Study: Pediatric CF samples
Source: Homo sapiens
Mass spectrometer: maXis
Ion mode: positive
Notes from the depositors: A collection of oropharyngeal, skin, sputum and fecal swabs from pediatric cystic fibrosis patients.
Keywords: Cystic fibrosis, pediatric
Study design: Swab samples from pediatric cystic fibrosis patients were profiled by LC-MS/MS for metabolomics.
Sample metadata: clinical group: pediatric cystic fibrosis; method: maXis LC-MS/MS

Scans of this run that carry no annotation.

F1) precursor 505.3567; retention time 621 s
> 33 %: m/z 505.3571
≤ 8 %: m/z 111.0747, 121.0859, 131.0821, 167.0527, 181.1357, 183.0782, 227.1588, 228.1873, 245.2078, 278.2047, 393.1792, 503.2855, 503.3549

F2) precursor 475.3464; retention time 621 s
> 33 %: m/z 191.0905
8–33 %: m/z 171.1262, 473.3356, 475.3427
≤ 8 %: m/z 95.0367, 134.0623, 151.0961, 157.1085, 172.1243, 191.1236, 192.0362, 193.0973, 217.1081, 219.1258, 221.0641, 231.1265, 261.0924, 325.2657, 337.0907, 338.0790, 417.2988, 417.3287

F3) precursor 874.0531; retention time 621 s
> 33 %: m/z 175.1209, 186.1099, 871.0706, 871.5737, 874.0519
8–33 %: m/z 115.0666, 117.0790, 215.1284, 233.1575, 244.1512, 273.1691, 291.1950, 302.1892, 389.2292, 447.2651, 505.3105, 563.3470, 621.3851, 679.4183, 680.4290, 737.4576, 872.0742

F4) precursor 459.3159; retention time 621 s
> 33 %: m/z 459.3165
8–33 %: m/z 113.0527, 366.3882
≤ 8 %: m/z 94.0621, 107.0642, 163.1366, 174.1165, 281.2703, 415.2722, 457.2876

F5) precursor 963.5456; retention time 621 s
> 33 %: m/z 963.5461
8–33 %: m/z 133.0746, 337.2479, 365.1148, 513.3654, 557.3894, 599.4619, 600.4755, 961.5930, 961.6736
≤ 8 %: m/z 177.0999, 185.1000, 212.1199, 338.2585, 354.2149, 366.1113, 397.2168, 618.4052, 619.4314, 652.3827, 959.5883, 959.6448

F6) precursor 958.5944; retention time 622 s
> 33 %: m/z 337.2545, 365.1155, 617.4772
8–33 %: m/z 338.2587, 366.1159, 599.4650, 600.4702, 615.4962, 616.4963, 618.4850, 957.0356
≤ 8 %: m/z 143.0903, 261.2082, 263.2170, 283.2464, 335.2343, 339.2704, 615.3909, 617.4130, 619.4818, 956.5190, 956.6847

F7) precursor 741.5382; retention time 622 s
> 33 %: m/z 741.5391
8–33 %: m/z 131.0565, 175.1193, 233.1551, 337.0812, 679.4067, 739.4803, 739.5389
≤ 8 %: m/z 95.0789, 137.0476, 247.8105, 338.0815, 374.1728, 389.2297, 389.2656, 390.2950, 397.3565, 421.3264, 615.5052, 621.3922, 737.5141, 738.5118

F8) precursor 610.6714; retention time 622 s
> 33 %: m/z 247.2771, 265.2914
8–33 %: m/z 95.0957, 97.1121, 107.0971, 109.1163, 111.1292, 121.1173, 125.1097, 135.1336, 139.1301, 149.1516, 151.1680, 153.1478, 163.1711, 177.1880, 183.1276, 191.2077, 248.2817, 266.2992, 293.2220, 311.3405

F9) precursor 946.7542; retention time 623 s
> 33 %: m/z 943.7766, 944.2765, 944.7784, 946.7543
8–33 %: m/z 177.1369, 513.4721, 514.4728, 557.5043, 558.5049
≤ 8 %: m/z 131.0877, 133.1033, 175.1216, 254.1772, 273.7185, 276.1823, 439.4565, 595.3000, 601.5374, 689.6072, 935.7569, 943.9402, 944.9150

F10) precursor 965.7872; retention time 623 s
> 33 %: m/z 513.4764, 557.5049, 963.7526, 965.7910
8–33 %: m/z 221.1641, 283.2148, 317.7690, 503.4913, 514.4722, 558.5139, 742.5527, 961.7651, 962.8405
≤ 8 %: m/z 121.0713, 133.1003, 276.2010, 327.2494, 345.7563, 392.4204, 406.3183, 441.3337, 467.4249

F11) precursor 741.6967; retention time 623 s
> 33 %: m/z 741.7002
8–33 %: m/z 117.1035, 147.1383, 175.1565, 299.2118, 389.3087, 438.3618, 467.3899, 621.5179, 737.6160, 739.6870
≤ 8 %: m/z 149.1536, 177.1355, 267.3008, 293.2616, 426.8548, 445.3930, 447.3654, 564.4601, 672.5895, 679.6066, 739.6351

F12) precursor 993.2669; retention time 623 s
> 33 %: m/z 990.2866, 990.7982, 991.2884, 993.2626
8–33 %: m/z 230.1917, 435.3019, 557.5052, 988.8242, 989.2988, 989.8333, 991.7079
≤ 8 %: m/z 133.1015, 162.1439, 177.1325, 189.1040, 263.1782, 298.2119, 309.3277, 559.5312, 589.6097, 615.6409, 989.8735

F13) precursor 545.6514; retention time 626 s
> 33 %: m/z 261.2551
8–33 %: m/z 262.2596, 545.6472
≤ 8 %: m/z 263.2632, 289.3030, 307.2419

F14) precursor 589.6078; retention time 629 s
> 33 %: m/z 589.6075
8–33 %: m/z 117.1032, 307.2328, 317.2223, 333.3259, 587.5270, 587.6296
≤ 8 %: m/z 173.1540, 227.1583, 247.2752, 255.1951, 265.2938, 275.2110, 279.2708, 305.2202, 308.2388, 318.2296, 331.2563, 334.3296, 380.3043, 447.3622, 505.4135

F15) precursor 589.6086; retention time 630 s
> 33 %: m/z 589.6078
8–33 %: m/z 275.2049, 307.2333, 317.2186, 333.3323, 587.5173, 587.6351
≤ 8 %: m/z 121.1143, 147.1364, 157.1421, 175.1613, 247.2755, 249.1779, 292.2104, 308.2325, 313.2532, 317.3330, 318.2304, 331.2352, 389.3094, 409.3295, 563.4711

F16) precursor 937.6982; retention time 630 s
> 33 %: m/z 937.6972
8–33 %: m/z 935.6870
≤ 8 %: m/z 227.2005, 307.3123, 308.3117, 395.0851, 395.3727, 396.0913, 413.1027, 415.0989, 439.4104, 445.3010, 469.1759, 470.1711, 525.2453, 526.2517, 712.4600, 838.6523, 858.6872, 860.6639, 933.7540, 935.2055

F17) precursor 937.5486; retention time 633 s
> 33 %: m/z 937.5538
8–33 %: m/z 935.5297
≤ 8 %: m/z 101.0185, 109.1152, 117.0839, 165.1213, 175.1285, 251.1500, 273.1871, 307.2597, 365.1276, 367.3579, 395.0245, 396.0218, 413.0316, 414.0420, 470.0905, 525.1709, 526.1671, 934.6294, 935.6304, 935.6913

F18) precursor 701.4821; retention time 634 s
> 33 %: m/z 249.1087, 293.1358, 513.3937, 557.4205
8–33 %: m/z 89.0550, 133.0821, 149.0919, 166.0858, 177.1087, 188.0989, 210.1132, 221.1351, 232.1251, 250.1153, 514.3954, 558.4221, 698.5627, 699.4854, 701.4892
≤ 8 %: m/z 113.0568, 233.0976, 283.1738

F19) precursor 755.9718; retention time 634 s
> 33 %: m/z 513.3926, 557.4221, 751.9655, 752.4704, 753.5975, 755.9794
8–33 %: m/z 89.0530, 131.0654, 177.1076, 293.1319, 325.1992, 337.1034, 353.2178, 397.2512, 445.2377, 514.3864, 558.4144, 597.3811, 616.5327, 617.5275, 717.3633, 749.4627

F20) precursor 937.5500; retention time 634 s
> 33 %: m/z 937.5446
8–33 %: m/z 307.2592, 371.2278, 935.5293
≤ 8 %: m/z 109.1030, 117.0890, 127.1108, 165.0877, 289.2593, 323.0398, 323.2525, 414.0469, 470.7891, 527.1637, 552.2951, 728.9468, 772.9814, 795.5347, 869.6688, 902.6197, 905.5540, 935.6568

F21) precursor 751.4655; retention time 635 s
> 33 %: m/z 513.3937, 514.3972, 557.4184, 747.9832, 748.4865, 748.9868, 751.4670
8–33 %: m/z 133.0833, 149.0921, 166.0874, 177.1077, 188.0984, 210.1126, 232.1270, 249.1089, 254.1409, 293.1363, 294.1401, 524.2780, 558.4228, 739.9774, 749.4901

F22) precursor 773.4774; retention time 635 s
> 33 %: m/z 513.3904, 557.4197, 769.9968, 770.4950, 771.0027, 773.4764
8–33 %: m/z 133.0831, 149.0903, 166.0859, 177.1113, 188.1010, 210.1114, 232.1273, 249.1070, 254.1376, 293.1374, 514.3954, 515.3950, 558.4227, 761.9799, 771.4945, 771.5370

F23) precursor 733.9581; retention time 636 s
> 33 %: m/z 133.0831, 293.1383, 421.3510, 513.3931, 557.4169, 729.9491, 731.5380, 731.5773, 733.9542
8–33 %: m/z 117.0853, 149.0934, 177.1088, 233.1721, 249.1082, 257.1477, 265.1635, 277.2126, 293.2078, 294.2119, 466.3317, 514.3762, 730.5474

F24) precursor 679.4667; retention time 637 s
> 33 %: m/z 249.1089, 293.1352, 365.1346, 513.3919, 557.4179
8–33 %: m/z 133.0824, 149.0929, 166.0871, 175.0916, 177.1091, 188.0996, 210.1126, 221.1342, 232.1268, 283.1746, 294.1397, 337.1003, 338.1036, 366.1361, 514.3972, 558.4219, 679.4705

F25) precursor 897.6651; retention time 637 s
> 33 %: m/z 117.0872, 157.1167, 175.1286, 215.1574, 233.1734, 273.1808, 291.2141, 621.4177, 894.7119, 895.7273, 897.6618
8–33 %: m/z 99.0754, 101.0950, 115.0697, 186.1222, 244.1634, 270.7029, 349.2594, 357.7712, 505.3320, 563.3799, 737.5084

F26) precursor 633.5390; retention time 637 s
> 33 %: m/z 323.2539, 633.5349
8–33 %: m/z 123.1097, 199.1659, 631.4857
≤ 8 %: m/z 111.1107, 135.1088, 147.1148, 151.1090, 167.1033, 177.1566, 191.1415, 222.1228, 223.0674, 227.2036, 337.2749, 375.2079, 375.2520, 411.3578, 465.3865, 617.4596, 630.4073

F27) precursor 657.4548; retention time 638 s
> 33 %: m/z 149.0927, 177.1087, 249.1092, 293.1353, 513.3928, 514.3940
8–33 %: m/z 113.0555, 133.0813, 144.0711, 166.0878, 188.0992, 210.1149, 221.1338, 250.1084, 283.1692, 294.1360, 557.4163, 558.4277, 611.3271, 654.5352, 655.3541, 655.4818

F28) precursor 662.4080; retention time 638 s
> 33 %: m/z 249.1088, 513.3923, 662.4080
8–33 %: m/z 149.0922, 166.0869, 188.0994, 210.1110, 293.1359, 294.1377, 435.2203, 514.3947, 557.4207, 613.3353, 655.3481, 659.4869, 659.9319, 660.4354
≤ 8 %: m/z 133.0806, 177.1078, 463.1878, 558.4211, 657.3627

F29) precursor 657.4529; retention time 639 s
> 33 %: m/z 133.0818, 149.0923, 177.1089, 249.1086, 293.1354, 513.3901, 514.3921
8–33 %: m/z 89.0549, 144.0722, 163.1078, 166.0876, 188.0993, 210.1123, 221.1318, 232.1273, 250.1144, 265.1639, 294.1374, 557.4146, 558.4221, 655.3505, 657.4619

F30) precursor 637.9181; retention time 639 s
> 33 %: m/z 149.0921, 249.1093, 293.1364, 513.3890
8–33 %: m/z 99.0389, 133.0835, 177.1075, 188.0992, 199.1672, 221.1331, 283.1736, 311.2909, 325.1956, 337.0994, 514.3914, 557.4149, 558.4201, 567.2892, 611.3187, 634.5477, 635.4650, 635.5453

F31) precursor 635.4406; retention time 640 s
> 33 %: m/z 249.1089, 293.1346, 513.3892, 633.5389
8–33 %: m/z 133.0815, 149.0911, 177.1096, 199.1662, 210.1107, 247.0934, 323.2570, 514.3977, 557.4202, 569.3115, 611.3199
≤ 8 %: m/z 188.0998, 221.1328, 247.2370, 265.2453, 294.1382, 397.2380, 558.4221

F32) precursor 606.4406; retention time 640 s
> 33 %: m/z 311.2906, 447.2884
8–33 %: m/z 101.0934, 117.0866, 121.0972, 158.1245, 175.1286, 186.1218, 215.1473, 233.1668, 247.2421, 265.2513, 313.1942, 337.1041, 365.1311, 389.2485, 467.3073, 505.3354, 506.3251, 563.3733, 603.4407, 604.4564

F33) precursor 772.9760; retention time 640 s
> 33 %: m/z 293.1360, 770.0007, 770.4993, 772.9814
8–33 %: m/z 133.0825, 144.0755, 149.0961, 188.1028, 215.1762, 249.1148, 276.1491, 298.1621, 411.3568, 513.3889, 514.3958, 546.8004, 557.4167, 761.9899, 769.5541, 770.5883, 771.0038, 771.4493

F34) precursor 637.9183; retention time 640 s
> 33 %: m/z 149.0919, 177.1087, 249.1093, 293.1360, 337.1036, 513.3908
8–33 %: m/z 113.0562, 133.0823, 144.0728, 165.0876, 166.0869, 188.0990, 199.1659, 221.1315, 294.1396, 311.2925, 413.2076, 514.3965, 557.4171, 611.3300, 634.5482, 635.4802

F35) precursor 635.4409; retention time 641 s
> 33 %: m/z 177.1088, 249.1109, 293.1360, 513.3904, 633.5430
8–33 %: m/z 133.0838, 149.0913, 150.0968, 163.1077, 166.0882, 199.1643, 221.1337, 250.1110, 294.1392, 311.2908, 325.1999, 514.3992, 557.4178, 558.4242, 611.3210, 612.3296, 632.5184

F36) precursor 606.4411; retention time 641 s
> 33 %: m/z 117.0859, 175.1323, 233.1737, 247.2390, 265.2492, 311.2896, 447.2885, 505.3317, 563.3730, 603.4459, 604.4467
8–33 %: m/z 157.0995, 291.2091, 319.1794, 349.2567, 365.1322, 389.2558, 409.7684, 429.2743, 448.2995, 496.8329, 564.3725

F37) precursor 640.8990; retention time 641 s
> 33 %: m/z 149.0921, 249.1093, 293.1390, 640.8962
8–33 %: m/z 163.1049, 177.1100, 188.0994, 293.2137, 311.2894, 325.1984, 337.1048, 413.2162, 413.3770, 513.3884, 514.3998, 557.4333, 558.4248, 567.2927, 605.4808, 611.3270, 637.4947, 638.4995

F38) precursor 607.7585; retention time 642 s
> 33 %: m/z 247.2388, 265.2502, 311.2920
8–33 %: m/z 117.0869, 149.1283, 175.1294, 312.2952, 389.2481, 505.3340, 605.4618
≤ 8 %: m/z 115.0715, 157.1193, 233.1712, 234.1765, 255.1553, 266.2539, 291.2151, 331.2121, 447.2874, 467.3097, 604.4547, 605.5072

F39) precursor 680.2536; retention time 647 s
> 33 %: m/z 337.1018, 365.1328
8–33 %: m/z 338.1056, 366.1378
≤ 8 %: m/z 367.1418, 615.5328, 677.4881, 677.5386

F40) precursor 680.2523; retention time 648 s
> 33 %: m/z 337.1013, 365.1332
8–33 %: m/z 338.1062, 366.1381

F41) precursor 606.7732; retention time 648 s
> 33 %: m/z 265.2510, 311.2916
8–33 %: m/z 117.0899, 121.0967, 157.1176, 163.1440, 175.1309, 233.1700, 247.2380, 447.2905, 505.3322, 563.3621, 603.4526, 604.4619
≤ 8 %: m/z 123.1109, 291.2148, 313.1974, 331.2109, 337.1022, 342.2170, 389.2451, 438.2835

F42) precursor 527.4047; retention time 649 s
> 33 %: m/z 243.1306, 527.4045
8–33 %: m/z 244.1360, 525.3522, 525.4084
≤ 8 %: m/z 107.0783, 123.0486, 133.0966, 141.1195, 227.1969, 268.2928, 273.1429, 280.1961, 359.3706, 431.3476, 451.3815, 525.2825

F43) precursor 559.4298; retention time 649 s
> 33 %: m/z 275.1584
8–33 %: m/z 261.1429, 276.1638, 303.1872, 559.4282
≤ 8 %: m/z 301.1707, 304.1954, 397.3450, 411.3565, 557.4075

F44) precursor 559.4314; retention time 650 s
> 33 %: m/z 275.1588
8–33 %: m/z 261.1443, 276.1633, 559.4324
≤ 8 %: m/z 262.1437, 301.1721, 303.1910, 304.1928, 411.3619, 557.4128

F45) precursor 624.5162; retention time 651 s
> 33 %: m/z 621.4487, 622.4467
8–33 %: m/z 195.0973, 259.1613, 317.1634, 342.2074, 433.3453, 558.4208
≤ 8 %: m/z 95.0812, 109.0950, 131.0760, 153.0862, 157.0949, 183.1034, 211.0879, 277.1844, 295.1896, 341.1651, 365.2737, 367.3542, 395.3598, 557.4088

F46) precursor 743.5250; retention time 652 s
> 33 %: m/z 233.1747, 544.5078, 545.5103, 562.5168, 724.5763, 725.5816
8–33 %: m/z 99.0743, 117.0840, 157.1205, 175.1301, 186.1201, 262.2498, 447.2897, 505.3311, 546.5176, 563.3715, 563.5204, 621.4150, 679.4531, 737.4991, 740.5607, 741.5648

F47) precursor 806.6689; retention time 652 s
> 33 %: m/z 307.2608, 323.2598
8–33 %: m/z 183.2082, 308.2646, 309.2795, 324.2602, 439.3315, 803.2188, 804.5605, 804.6602, 806.6569
≤ 8 %: m/z 99.0395, 109.0989, 123.1139, 149.1303, 167.1448, 177.1132, 193.0756, 271.2564, 290.2529, 509.4069, 803.5895

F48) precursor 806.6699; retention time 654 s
> 33 %: m/z 307.2607, 323.2571
8–33 %: m/z 135.1135, 177.1126, 216.0703, 221.1364, 263.2261, 271.2603, 308.2624, 309.2728, 337.1155, 802.5967, 803.2360, 803.5796, 804.5722, 806.6782
≤ 8 %: m/z 133.0961, 279.2288, 283.2650, 305.2416, 317.1674, 802.9154

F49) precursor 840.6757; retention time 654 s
> 33 %: m/z 227.1974
8–33 %: m/z 283.2603, 840.6669
≤ 8 %: m/z 157.1165, 166.1213, 224.1622, 228.2020, 233.1711, 255.1546, 257.1404, 284.2573, 293.2002, 309.2766, 365.1341, 477.3765, 496.3320, 526.3968, 527.4023, 612.4136, 836.6212, 838.5787, 839.0107

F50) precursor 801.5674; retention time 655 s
> 33 %: m/z 115.0722, 117.0865, 159.1328, 175.1294, 186.1283, 206.1311, 233.1685, 273.1893, 337.1046, 338.1070, 389.2494, 447.2904, 496.3271, 505.3373, 679.4680, 737.4911, 796.5430, 797.5631, 797.6442, 798.6604, 799.5593, 799.5995

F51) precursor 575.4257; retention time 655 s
> 33 %: m/z 575.4299
8–33 %: m/z 153.0488, 261.1066, 291.1511, 308.2191, 337.1084, 365.1341, 572.4351, 573.4139
≤ 8 %: m/z 107.0782, 138.0954, 149.0935, 159.0779, 177.0494, 263.1516, 293.1700, 303.1952, 319.1884, 319.2295, 321.2298, 377.3480, 516.3522

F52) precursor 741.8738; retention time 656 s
> 33 %: m/z 117.0856, 157.1186, 175.1312, 233.1712, 447.2861, 505.3357, 544.5052, 562.5143, 563.5190, 724.5654, 725.5750, 737.5059, 739.5633
8–33 %: m/z 159.1370, 195.1435, 262.2504, 467.3083, 525.3495, 525.8578, 532.5033, 545.5106, 621.4201

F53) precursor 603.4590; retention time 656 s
> 33 %: m/z 317.1685, 319.1843
8–33 %: m/z 318.1684, 320.1877, 365.1334, 412.3640, 601.4464
≤ 8 %: m/z 207.1308, 265.1700, 283.2532, 293.1321, 323.2531, 345.1939, 411.3600, 444.3477, 584.4973

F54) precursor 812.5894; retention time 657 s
> 33 %: m/z 249.1100, 309.2742, 365.1741, 513.3950, 809.6039, 810.5913
8–33 %: m/z 99.0370, 145.0474, 149.0918, 184.0675, 221.1344, 233.0800, 277.1226, 293.1342, 310.2806, 317.1678, 337.0971, 353.3141, 501.3878, 514.3909, 557.4193, 558.4206

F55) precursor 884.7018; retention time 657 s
> 33 %: m/z 227.1985
8–33 %: m/z 228.2024, 365.1367, 545.4164, 884.6998
≤ 8 %: m/z 111.0411, 127.0655, 127.1429, 178.1193, 183.1680, 184.2087, 215.1782, 283.2621, 301.1677, 315.2544, 337.1073, 539.4014, 540.4091, 769.5205, 881.6246, 882.5735, 882.6212

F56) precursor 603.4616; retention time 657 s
> 33 %: m/z 319.1853
8–33 %: m/z 317.1696, 318.1764, 320.1899, 323.2538, 365.1324, 601.4442
≤ 8 %: m/z 321.2393, 412.3592

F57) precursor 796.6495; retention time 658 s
> 33 %: m/z 227.1980
8–33 %: m/z 117.0895, 175.1298, 228.1981, 233.1687, 337.1030, 389.2477, 447.2947, 621.4112, 796.6420
≤ 8 %: m/z 115.0697, 145.0985, 186.1227, 195.1468, 271.2171, 283.2621, 291.2178, 371.2464, 466.3062, 563.3692, 737.5015, 795.0334

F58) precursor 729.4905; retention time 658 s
> 33 %: m/z 727.5402, 729.4959
8–33 %: m/z 175.1429, 415.2057, 417.2242, 419.2298, 443.2626, 445.2540, 447.3209, 519.3979, 725.5722, 726.5895
≤ 8 %: m/z 132.0380, 189.0852, 233.1086, 331.1567, 331.1810, 403.2484, 473.2814, 475.3717, 630.4568, 697.5040

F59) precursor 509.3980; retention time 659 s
> 33 %: m/z 106.0685, 121.0993, 133.0996, 199.1515, 227.1367, 227.2375, 244.1060, 256.2440, 306.2720, 306.3088, 307.2815, 489.3994, 506.2653, 507.3448
8–33 %: m/z 200.1638, 311.2887, 439.8104, 507.4363

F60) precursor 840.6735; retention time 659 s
> 33 %: m/z 227.1972
8–33 %: m/z 228.1986, 840.6779
≤ 8 %: m/z 95.0794, 117.0856, 133.0801, 177.1136, 199.1460, 229.2067, 271.2264, 291.2139, 353.2159, 371.2248, 409.2651, 467.2961, 545.3632, 679.4487, 685.5058, 737.5065, 795.5663, 837.5688, 838.6067

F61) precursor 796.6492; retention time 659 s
> 33 %: m/z 227.1977
8–33 %: m/z 117.0872, 175.1306, 228.1997, 337.1018, 796.6550
≤ 8 %: m/z 115.0702, 133.0804, 177.1102, 206.1344, 283.2556, 302.7056, 315.2842, 331.2014, 349.2584, 447.2936, 467.8026, 505.3291, 563.3773, 679.4576, 793.5503, 795.0210

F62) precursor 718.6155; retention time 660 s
> 33 %: m/z 307.2625
8–33 %: m/z 308.2637, 309.2756, 323.2583, 715.5494
≤ 8 %: m/z 109.1235, 181.1235, 191.1065, 210.1413, 221.1870, 239.1474, 245.2303, 263.2267, 273.2590, 279.2284, 289.2646, 310.2717, 319.1791, 324.2613, 325.2592, 501.3800, 715.5013

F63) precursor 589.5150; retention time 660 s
> 33 %: m/z 589.5159
8–33 %: m/z 305.1690, 333.2726, 587.4429
≤ 8 %: m/z 107.0805, 109.1024, 121.0972, 135.1056, 149.0893, 149.1303, 163.1489, 165.1080, 169.1133, 211.1371, 247.2427, 277.1405, 278.1530, 330.2187, 333.2078, 337.0960, 444.3548, 587.5435
